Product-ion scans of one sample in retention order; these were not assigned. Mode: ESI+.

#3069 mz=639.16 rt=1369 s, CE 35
strong (>30%): 207.18 621.09
medium (5-30%): 181.10 415.01 428.24 440.85 607.30 620.41
weak (<5%): 315.10 357.24 389.32 425.21 476.48 613.52

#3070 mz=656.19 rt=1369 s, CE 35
strong (>30%): 207.23 621.03
medium (5-30%): 397.14 415.03 432.52 441.05 442.51 579.35 620.42 638.56
weak (<5%): 225.25 423.33 443.47 489.52

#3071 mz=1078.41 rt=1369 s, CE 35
strong (>30%): 440.08 621.03 970.75 973.41
medium (5-30%): 397.33 414.87 442.45 502.18 638.17 638.80 811.22 812.04 948.85 974.12

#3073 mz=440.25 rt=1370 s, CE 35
strong (>30%): 259.02 294.96
medium (5-30%): 144.99 162.95 217.08 225.21 241.00 243.17 273.10 277.10
weak (<5%): 223.09 237.23 255.13 404.75

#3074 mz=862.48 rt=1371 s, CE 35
strong (>30%): 440.11
medium (5-30%): 295.06
weak (<5%): 258.98 273.34 422.58 654.70 778.16

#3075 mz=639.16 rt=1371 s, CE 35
strong (>30%): 207.27 621.00
medium (5-30%): 181.24 206.62 397.17 414.83 607.49 608.53
weak (<5%): 215.39 415.46 441.00 585.39 613.44 621.75

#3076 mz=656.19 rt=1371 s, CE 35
strong (>30%): 207.10 415.02 621.05
medium (5-30%): 397.31 440.98 620.26 638.78
weak (<5%): 225.14 432.79 442.35 443.36 579.24 622.51 637.98

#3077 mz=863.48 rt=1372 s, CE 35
strong (>30%): 440.00
medium (5-30%): 294.94 441.25
weak (<5%): 255.40 259.27 277.10 422.59 424.11 442.33 723.20 839.20

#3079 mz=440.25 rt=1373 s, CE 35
strong (>30%): 258.93 294.93
medium (5-30%): 145.02 163.01 217.04 225.18 241.03 243.11 273.10 276.87 312.99
weak (<5%): 222.95 255.28 404.80

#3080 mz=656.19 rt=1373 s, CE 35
strong (>30%): 207.18 620.99
medium (5-30%): 397.15 414.54 415.18 441.06 638.15
weak (<5%): 192.17 301.15 423.09 432.51 433.25 440.13 638.82

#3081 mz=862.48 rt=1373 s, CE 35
strong (>30%): 440.02 776.41
medium (5-30%): 258.83 277.21 294.70 473.27 767.95 777.29 844.25
weak (<5%): 241.30 359.28 731.14 784.81 827.15

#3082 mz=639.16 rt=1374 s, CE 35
strong (>30%): 207.22 607.50 620.93
medium (5-30%): 181.16 206.18 397.23 415.18 425.29 440.92 448.26 483.20 579.17 603.87 608.43

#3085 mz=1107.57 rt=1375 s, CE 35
strong (>30%): 421.50 439.34 457.37 597.25 615.37
medium (5-30%): 423.50 553.06 571.18 579.42 589.05 633.17 747.12 764.92 945.32

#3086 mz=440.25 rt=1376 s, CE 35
strong (>30%): 258.94 294.98
medium (5-30%): 145.12 162.96 217.06 225.11 241.02 243.21 273.07 277.07 404.58
weak (<5%): 223.14 312.96 422.87

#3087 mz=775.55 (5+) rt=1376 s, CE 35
strong (>30%): 936.95 945.00
medium (5-30%): 927.29 937.82 940.38 941.38 944.34 945.85 951.48 952.09 952.88
weak (<5%): 749.89 756.32 927.96

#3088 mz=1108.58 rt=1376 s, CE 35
strong (>30%): 421.36 422.46 439.31 597.34 615.32 764.95 945.10
medium (5-30%): 440.36 457.31 579.39 588.85 598.35 616.39 969.80

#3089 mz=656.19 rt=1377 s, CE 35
strong (>30%): 207.27 620.95
medium (5-30%): 192.17 205.03 206.66 414.90 441.15 479.12 507.50 559.39 602.81 608.22
weak (<5%): 491.31 641.59

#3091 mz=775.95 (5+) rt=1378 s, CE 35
strong (>30%): 937.44 944.82 945.54
medium (5-30%): 750.04 912.49 927.34 936.70 940.53 941.29 941.92 951.69 952.55
weak (<5%): 755.80 938.44

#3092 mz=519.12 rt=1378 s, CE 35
strong (>30%): 271.13
medium (5-30%): 272.17 433.07
weak (<5%): 434.15

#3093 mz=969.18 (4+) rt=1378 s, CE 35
strong (>30%): 916.22 922.98 923.79 945.03 1201.05 1201.77
medium (5-30%): 918.72 939.97 951.62 1139.28 1186.13 1192.71 1202.72 1260.01

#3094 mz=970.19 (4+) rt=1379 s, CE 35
strong (>30%): 922.99 1201.41 1202.50
medium (5-30%): 918.88 944.82 946.93 947.88 951.58 1130.17 1139.35 1191.86 1192.73 1259.17 1259.96

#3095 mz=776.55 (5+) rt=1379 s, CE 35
strong (>30%): 937.23 945.25
medium (5-30%): 749.82 927.34 936.53 938.26 941.36 944.41 951.60 952.36
weak (<5%): 756.24 894.52 940.31 942.23

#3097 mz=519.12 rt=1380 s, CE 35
strong (>30%): 271.10
medium (5-30%): 272.11 433.09

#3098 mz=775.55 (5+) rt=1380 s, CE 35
strong (>30%): 936.88 945.17
medium (5-30%): 749.78 927.32 937.81 941.72 944.48 951.42 952.03 952.81
weak (<5%): 751.36 755.65 940.98 946.41

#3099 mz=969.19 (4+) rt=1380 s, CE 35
strong (>30%): 923.09 944.75 1192.24 1201.34 1202.31 1259.25
medium (5-30%): 890.65 915.92 918.82 939.91 940.74 946.64 1192.97 1197.28

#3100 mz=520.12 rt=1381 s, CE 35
strong (>30%): 271.14
medium (5-30%): 272.14 433.05
weak (<5%): 273.16

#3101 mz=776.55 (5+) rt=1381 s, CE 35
strong (>30%): 945.10
medium (5-30%): 927.42 936.86 937.81 951.94 952.73
weak (<5%): 749.76 755.92 898.50 926.76 938.80 940.76 941.61 947.65

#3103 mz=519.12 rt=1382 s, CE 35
strong (>30%): 271.14
medium (5-30%): 272.16 433.06

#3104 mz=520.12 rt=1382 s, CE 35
strong (>30%): 271.14
medium (5-30%): 272.16 433.06
weak (<5%): 273.18 434.02

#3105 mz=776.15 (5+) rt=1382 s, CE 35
strong (>30%): 944.93 945.79
medium (5-30%): 750.04 927.15 936.79 937.57 940.48 941.23 942.11 951.90 952.69
weak (<5%): 923.01 927.89 930.50

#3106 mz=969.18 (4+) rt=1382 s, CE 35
strong (>30%): 923.16 937.31 944.92 950.75 1139.95 1192.28 1201.11 1201.80 1202.71 1259.30 1260.24
medium (5-30%): 938.45 939.41 1195.75

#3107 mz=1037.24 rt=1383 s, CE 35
strong (>30%): 519.06
medium (5-30%): 433.08 532.29 965.75 969.94 990.23 1017.20
weak (<5%): 426.58 787.52 907.07 924.80 940.44 951.73 1018.59

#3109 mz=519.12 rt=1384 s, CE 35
strong (>30%): 271.16
medium (5-30%): 272.16
weak (<5%): 433.10

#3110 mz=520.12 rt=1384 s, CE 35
strong (>30%): 271.09
medium (5-30%): 272.15
weak (<5%): 273.25 432.99 434.04

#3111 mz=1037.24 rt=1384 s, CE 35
strong (>30%): 519.20
medium (5-30%): 931.24 1018.79
weak (<5%): 432.71 507.15 562.49 722.14 749.62 810.33 821.53 934.32 946.27 948.91 952.86

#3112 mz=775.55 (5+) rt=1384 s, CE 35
strong (>30%): 937.28 945.24
medium (5-30%): 926.92 927.71 936.54 941.46 944.50 952.10
weak (<5%): 750.02 916.78 940.69 942.31 951.35 952.90

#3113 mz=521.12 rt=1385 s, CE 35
strong (>30%): 271.15
medium (5-30%): 272.18 433.08
weak (<5%): 273.22 434.08

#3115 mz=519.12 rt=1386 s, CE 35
strong (>30%): 271.14
medium (5-30%): 272.14 433.05

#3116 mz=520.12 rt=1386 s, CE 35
strong (>30%): 271.13
medium (5-30%): 272.15 433.09
weak (<5%): 273.25 434.18

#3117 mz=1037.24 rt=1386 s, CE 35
strong (>30%): 519.13
medium (5-30%): 1018.52
weak (<5%): 431.25 491.58 592.71 741.51 786.87 860.89 865.60 933.73 946.64 948.54 1017.81

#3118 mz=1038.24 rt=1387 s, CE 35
strong (>30%): 519.11
weak (<5%): 519.90 931.75 969.60

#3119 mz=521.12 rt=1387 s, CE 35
strong (>30%): 271.12
medium (5-30%): 272.15 433.06
weak (<5%): 273.15 434.13

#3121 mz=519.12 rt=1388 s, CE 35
strong (>30%): 271.18
medium (5-30%): 272.17 433.09
weak (<5%): 434.14

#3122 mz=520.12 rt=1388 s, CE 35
strong (>30%): 271.12
medium (5-30%): 272.16 433.08
weak (<5%): 273.25 434.11

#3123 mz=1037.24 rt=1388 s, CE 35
strong (>30%): 519.06
medium (5-30%): 433.13 642.47 955.61 1019.98
weak (<5%): 473.31 498.15 527.09 670.34 749.35 811.62 856.57 918.78 1010.54

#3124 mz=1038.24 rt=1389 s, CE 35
strong (>30%): 519.11
medium (5-30%): 520.05
weak (<5%): 433.10 532.21 540.22 716.19 799.34 810.53 925.46 932.72 947.68 950.90 955.42 970.91

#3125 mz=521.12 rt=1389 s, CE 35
strong (>30%): 271.14
medium (5-30%): 272.16 433.06
weak (<5%): 273.17 434.07

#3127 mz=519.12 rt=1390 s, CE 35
strong (>30%): 271.16
medium (5-30%): 272.15 433.06

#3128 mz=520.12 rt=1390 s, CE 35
strong (>30%): 271.14
medium (5-30%): 272.14
weak (<5%): 273.23 433.03

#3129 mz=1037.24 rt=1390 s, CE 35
strong (>30%): 519.21
medium (5-30%): 631.34 733.48 799.49 969.91
weak (<5%): 417.38 551.81 574.64 592.52 827.67 875.29 924.87 947.97 1017.64

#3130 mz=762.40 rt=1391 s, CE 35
strong (>30%): 275.19 303.12 321.11 339.10 356.58 357.19 501.21 518.77
medium (5-30%): 225.12 285.20 338.43 518.03 582.80 745.54

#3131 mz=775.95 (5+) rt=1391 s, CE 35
strong (>30%): 945.17
medium (5-30%): 927.02 927.76 936.84 937.54 941.26 952.13
weak (<5%): 749.94 755.47 756.44 940.49 941.94 951.46 953.28

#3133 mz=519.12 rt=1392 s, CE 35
strong (>30%): 271.09
medium (5-30%): 272.14
weak (<5%): 433.01

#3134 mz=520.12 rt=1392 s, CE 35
strong (>30%): 271.10
medium (5-30%): 272.14
weak (<5%): 273.22 433.02

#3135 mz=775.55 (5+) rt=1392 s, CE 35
strong (>30%): 945.21
medium (5-30%): 749.97 927.12 936.76 937.62 941.49 944.52 952.09
weak (<5%): 756.30 928.00 929.83 940.38 951.44 952.96

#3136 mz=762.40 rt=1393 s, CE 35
strong (>30%): 275.27 303.14 321.03 338.91 357.01 501.28 518.37
medium (5-30%): 239.33 285.08 387.20 529.32 547.23 582.52 711.71

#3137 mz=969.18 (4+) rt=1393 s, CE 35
strong (>30%): 923.29 1191.94 1201.33 1202.24 1259.42
medium (5-30%): 938.07 943.86 946.78 1139.24 1140.56 1186.49 1250.13 1254.61 1260.41

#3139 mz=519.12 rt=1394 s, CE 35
strong (>30%): 271.06
medium (5-30%): 272.14
weak (<5%): 433.02

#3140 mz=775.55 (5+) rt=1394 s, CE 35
strong (>30%): 937.47 944.73 945.52 952.16
medium (5-30%): 749.67 755.81 926.97 928.02 930.21 936.75 938.35 941.02 941.88
weak (<5%): 933.08

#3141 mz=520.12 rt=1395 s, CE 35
strong (>30%): 271.10
medium (5-30%): 272.14 273.16
weak (<5%): 433.02

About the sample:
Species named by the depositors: Glycine max
Instrument: LTQ-FT (Thermo Fisher Scientific)
Sample: cultivar: Tanbakuro; tissue: green seed; organism: Glycine max
Dataset: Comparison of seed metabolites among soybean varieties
